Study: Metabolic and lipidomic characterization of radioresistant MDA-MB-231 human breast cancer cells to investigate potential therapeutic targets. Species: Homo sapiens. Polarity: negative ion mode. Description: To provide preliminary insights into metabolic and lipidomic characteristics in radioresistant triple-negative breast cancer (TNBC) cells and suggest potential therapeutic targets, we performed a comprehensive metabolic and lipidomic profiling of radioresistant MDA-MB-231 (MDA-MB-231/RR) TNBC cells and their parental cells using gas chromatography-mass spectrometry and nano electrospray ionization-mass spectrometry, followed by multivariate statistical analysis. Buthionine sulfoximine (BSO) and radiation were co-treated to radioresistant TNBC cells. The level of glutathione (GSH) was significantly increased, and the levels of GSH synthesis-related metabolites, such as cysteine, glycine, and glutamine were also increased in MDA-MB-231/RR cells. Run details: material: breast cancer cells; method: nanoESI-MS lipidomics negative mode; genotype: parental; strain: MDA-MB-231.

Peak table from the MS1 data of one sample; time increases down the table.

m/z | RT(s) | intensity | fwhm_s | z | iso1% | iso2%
792.4 | 37 | 2.4e3 | 4 | - | - | -
759.3 | 37 | 5.4e3 | 5 | - | - | -
861.7 | 37 | 4.4e3 | 6 | - | - | -
834.8 | 37 | 3.3e3 | 3 | - | - | -
719.7 | 37 | 3.1e3 | 3 | - | - | -
812.6 | 37 | 2.8e3 | 4 | 1 | 43 | -
804.5 | 37 | 2.7e3 | 2 | - | - | -
626.2 | 37 | 2.7e3 | 8 | - | - | -
831.4 | 37 | 2.5e3 | 3 | - | - | -
612.3 | 37 | 5.2e3 | 15 | - | - | -
538.2 | 37 | 5.0e3 | 14 | - | - | -
611.5 | 37 | 4.7e3 | 5 | - | - | -
775.5 | 37 | 3.2e3 | 7 | - | - | -
512.1 | 37 | 2.5e3 | 11 | - | - | -
568.1 | 37 | 5.4e3 | 7 | - | - | -
583.7 | 37 | 4.7e3 | 5 | - | - | -
616.5 | 37 | 4.3e3 | 1 | - | - | -
810.7 | 37 | 3.1e3 | 1 | - | - | -
621.1 | 37 | 2.8e3 | 6 | - | - | -
750.5 | 37 | 2.4e3 | 4 | - | - | -
636.2 | 37 | 2.1e3 | 5 | - | - | -
609.6 | 37 | 5.4e3 | 3 | - | - | -
589.0 | 37 | 4.0e3 | 8 | - | - | -
560.4 | 37 | 3.8e3 | 3 | - | - | -
600.2 | 37 | 2.8e3 | 6 | - | - | -
630.9 | 37 | 2.6e3 | 3 | - | - | -
762.6 | 37 | 2.4e3 | 1 | - | - | -
576.9 | 37 | 2.4e3 | 3 | - | - | -
818.4 | 37 | 3.8e3 | 4 | - | - | -
593.5 | 37 | 3.4e3 | 5 | - | - | -
805.5 | 37 | 3.1e3 | 9 | - | - | -
1064.2 | 37 | 2.7e3 | 7 | - | - | -
620.2 | 37 | 2.5e3 | 5 | - | - | -
675.1 | 37 | 2.1e3 | 2 | 1 | 59 | -
509.0 | 37 | 5.7e3 | 9 | - | - | -
863.7 | 37 | 5.5e3 | 3 | - | - | -
808.8 | 37 | 3.8e3 | 14 | - | - | -
510.2 | 37 | 3.3e3 | 5 | - | - | -
790.0 | 37 | 3.2e3 | 6 | - | - | -
551.9 | 37 | 3.1e3 | 5 | - | - | -
578.7 | 37 | 3.0e3 | 2 | - | - | -
766.6 | 37 | 2.3e3 | 11 | - | - | -
590.2 | 37 | 4.4e3 | 5 | - | - | -
591.0 | 37 | 3.3e3 | 8 | - | - | -
721.7 | 37 | 2.8e3 | 5 | - | - | -
622.2 | 37 | 2.6e3 | 14 | - | - | -
1065.9 | 37 | 2.5e3 | 1 | - | - | -
911.6 | 37 | 2.3e3 | 8 | - | - | -
623.9 | 37 | 2.2e3 | 4 | - | - | -
608.8 | 38 | 5.8e3 | 4 | - | - | -
539.3 | 38 | 4.6e3 | 1 | - | - | -
567.2 | 38 | 4.3e3 | 7 | - | - | -
888.7 | 38 | 4.3e3 | 2 | 1 | 80 | -
614.1 | 38 | 4.1e3 | 8 | - | - | -
640.1 | 38 | 2.7e3 | 7 | - | - | -
862.6 | 38 | 2.6e3 | 5 | - | - | -
750.5 | 38 | 2.2e3 | 3 | - | - | -
607.0 | 38 | 4.6e3 | 7 | - | - | -
749.5 | 38 | 2.6e3 | 3 | - | - | -
635.3 | 38 | 2.5e3 | 3 | - | - | -
642.1 | 38 | 2.3e3 | 3 | - | - | -
549.7 | 38 | 2.3e3 | 3 | - | - | -
537.9 | 38 | 4.2e3 | 2 | - | - | -
1038.5 | 38 | 2.7e3 | 2 | - | - | -
862.6 | 38 | 2.6e3 | 7 | - | - | -
783.9 | 38 | 3.7e3 | 7 | - | - | -
534.3 | 38 | 3.7e3 | 5 | - | - | -
569.2 | 38 | 3.2e3 | 8 | 1 | 56 | -
533.1 | 38 | 2.9e3 | 8 | - | - | -
864.4 | 38 | 2.3e3 | 2 | - | - | -
811.3 | 38 | 2.2e3 | 11 | - | - | -
718.6 | 38 | 5.1e3 | 3 | - | - | -
864.6 | 38 | 4.1e3 | 6 | - | - | -
607.7 | 38 | 3.7e3 | 5 | - | - | -
540.1 | 38 | 3.5e3 | 5 | - | - | -
833.6 | 38 | 3.2e3 | 11 | - | - | -
774.6 | 38 | 2.9e3 | 7 | - | - | -
883.6 | 38 | 2.9e3 | 4 | - | - | -
567.8 | 38 | 2.8e3 | 2 | - | - | -
631.9 | 38 | 2.8e3 | 12 | - | - | -
748.9 | 38 | 2.5e3 | 1 | - | - | -
820.6 | 38 | 2.2e3 | 1 | - | - | -
524.2 | 38 | 2.1e3 | 4 | - | - | -
578.1 | 38 | 5.6e3 | 11 | - | - | -
758.0 | 38 | 4.4e3 | 10 | - | - | -
861.6 | 38 | 3.4e3 | 3 | - | - | -
834.4 | 38 | 3.4e3 | 12 | - | - | -
831.5 | 38 | 3.0e3 | 5 | - | - | -
762.2 | 38 | 2.8e3 | 7 | - | - | -
837.5 | 38 | 2.7e3 | 8 | - | - | -
757.5 | 38 | 2.5e3 | 5 | - | - | -
821.5 | 38 | 2.3e3 | 5 | - | - | -
557.0 | 38 | 4.2e3 | 10 | - | - | -
552.1 | 38 | 3.6e3 | 8 | - | - | -
618.1 | 38 | 3.6e3 | 7 | - | - | -
606.4 | 38 | 3.3e3 | 8 | - | - | -
599.8 | 38 | 2.9e3 | 3 | - | - | -
791.4 | 38 | 2.6e3 | 5 | - | - | -
554.3 | 38 | 2.2e3 | 6 | - | - | -
617.9 | 38 | 2.1e3 | 1 | - | - | -
612.6 | 38 | 4.7e3 | 20 | - | - | -
509.5 | 38 | 4.3e3 | 2 | - | - | -
774.6 | 38 | 2.8e3 | 5 | - | - | -
626.5 | 38 | 2.2e3 | 2 | - | - | -
844.7 | 38 | 2.2e3 | 1 | - | - | -
790.4 | 39 | 3.9e3 | 8 | 1 | 58 | -
836.7 | 39 | 3.9e3 | 2 | 1 | 64 | -
511.4 | 39 | 3.8e3 | 2 | - | - | -
508.5 | 39 | 3.2e3 | 2 | - | - | -
1040.1 | 39 | 2.5e3 | 3 | 1 | 80 | -
575.6 | 39 | 2.4e3 | 3 | - | - | -
601.1 | 39 | 2.1e3 | 14 | - | - | -
608.6 | 39 | 5.2e3 | 4 | - | - | -
551.4 | 39 | 3.6e3 | 4 | - | - | -
510.0 | 39 | 3.2e3 | 2 | - | - | -
631.2 | 39 | 2.6e3 | 6 | - | - | -
757.7 | 39 | 2.5e3 | 1 | - | - | -
844.5 | 39 | 2.5e3 | 10 | - | - | -
1064.7 | 39 | 2.3e3 | 11 | - | - | -
832.7 | 39 | 2.1e3 | 7 | - | - | -
888.6 | 39 | 3.7e3 | 9 | - | - | -
592.5 | 39 | 3.7e3 | 1 | - | - | -
576.1 | 39 | 3.6e3 | 6 | - | - | -
634.0 | 39 | 2.6e3 | 9 | - | - | -
1039.7 | 39 | 2.2e3 | 8 | - | - | -
509.2 | 39 | 5.8e3 | 5 | - | - | -
807.8 | 39 | 5.3e3 | 8 | - | - | -
606.9 | 39 | 4.2e3 | 10 | - | - | -
1038.7 | 39 | 2.7e3 | 11 | 1 | 76 | -
569.5 | 39 | 2.6e3 | 3 | - | - | -
819.5 | 39 | 2.6e3 | 2 | - | - | -
775.8 | 39 | 2.5e3 | 2 | - | - | -
580.6 | 39 | 2.5e3 | 2 | - | - | -
507.1 | 39 | 2.1e3 | 4 | - | - | -
593.8 | 39 | 5.5e3 | 3 | - | - | -
614.2 | 39 | 4.0e3 | 12 | - | - | -
549.3 | 39 | 2.9e3 | 15 | - | - | -
1041.7 | 39 | 2.5e3 | 6 | - | - | -
595.2 | 39 | 5.3e3 | 9 | - | - | -
615.7 | 39 | 5.2e3 | 9 | - | - | -
558.6 | 39 | 4.8e3 | 4 | - | - | -
590.1 | 39 | 4.5e3 | 4 | - | - | -
580.0 | 39 | 3.5e3 | 5 | - | - | -
640.0 | 39 | 2.8e3 | 8 | - | - | -
1068.0 | 39 | 2.7e3 | 8 | - | - | -
750.6 | 39 | 2.6e3 | 3 | - | - | -
806.7 | 39 | 2.5e3 | 2 | - | - | -
648.3 | 39 | 2.2e3 | 1 | - | - | -
1087.8 | 39 | 2.1e3 | 8 | - | - | -
609.4 | 40 | 5.1e3 | 1 | - | - | -
549.8 | 40 | 2.8e3 | 1 | - | - | -
1066.0 | 40 | 2.5e3 | 11 | - | - | -
523.2 | 40 | 2.3e3 | 7 | - | - | -
790.4 | 40 | 3.8e3 | 4 | - | - | -
598.3 | 40 | 3.0e3 | 6 | - | - | -
776.7 | 40 | 2.8e3 | 5 | - | - | -
635.0 | 40 | 2.5e3 | 3 | - | - | -
818.7 | 40 | 2.3e3 | 1 | - | - | -
620.1 | 40 | 2.1e3 | 4 | - | - | -
537.9 | 40 | 5.3e3 | 2 | - | - | -
587.9 | 40 | 5.0e3 | 10 | - | - | -
805.6 | 40 | 2.6e3 | 5 | - | - | -
746.6 | 40 | 2.5e3 | 5 | - | - | -
633.3 | 40 | 2.4e3 | 6 | - | - | -
716.6 | 40 | 2.1e3 | 3 | - | - | -
818.5 | 40 | 4.0e3 | 4 | 1 | 70 | -
508.7 | 40 | 3.5e3 | 2 | - | - | -
614.3 | 40 | 3.4e3 | 3 | - | - | -
1041.4 | 40 | 2.4e3 | 6 | 1 | 73 | -
884.5 | 40 | 2.3e3 | 7 | - | - | -
789.5 | 40 | 4.8e3 | 4 | - | - | -
809.0 | 40 | 3.8e3 | 5 | - | - | -
630.9 | 40 | 2.9e3 | 4 | - | - | -
1039.3 | 40 | 2.6e3 | 6 | - | - | -
1042.8 | 40 | 2.6e3 | 6 | 1 | 67 | -
1063.7 | 40 | 2.5e3 | 12 | 1 | 97 | -
553.2 | 40 | 2.3e3 | 9 | - | - | -
637.1 | 40 | 2.2e3 | 7 | - | - | -
804.3 | 40 | 2.2e3 | 4 | - | - | -
509.3 | 40 | 5.2e3 | 1 | - | - | -
718.7 | 40 | 4.6e3 | 2 | 1 | 50 | -
864.6 | 40 | 3.9e3 | 6 | - | - | -
611.7 | 40 | 3.3e3 | 1 | - | - | -
775.7 | 40 | 2.8e3 | 6 | - | - | -
579.6 | 40 | 2.7e3 | 5 | - | - | -
1067.3 | 40 | 2.6e3 | 10 | - | - | -
593.3 | 40 | 3.3e3 | 6 | - | - | -
510.2 | 40 | 3.1e3 | 7 | - | - | -
533.5 | 40 | 3.0e3 | 21 | - | - | -
835.6 | 40 | 4.9e3 | 7 | - | - | -
511.1 | 40 | 4.7e3 | 4 | - | - | -
566.9 | 40 | 3.9e3 | 3 | - | - | -
540.1 | 40 | 3.4e3 | 10 | - | - | -
832.0 | 40 | 2.5e3 | 1 | - | - | -
722.5 | 40 | 2.4e3 | 6 | - | - | -
1088.8 | 40 | 2.2e3 | 4 | - | - | -
548.1 | 40 | 2.2e3 | 7 | - | - | -
623.8 | 40 | 2.1e3 | 10 | - | - | -
861.6 | 41 | 3.4e3 | 3 | 1 | 50 | -
549.9 | 41 | 3.0e3 | 2 | - | - | -
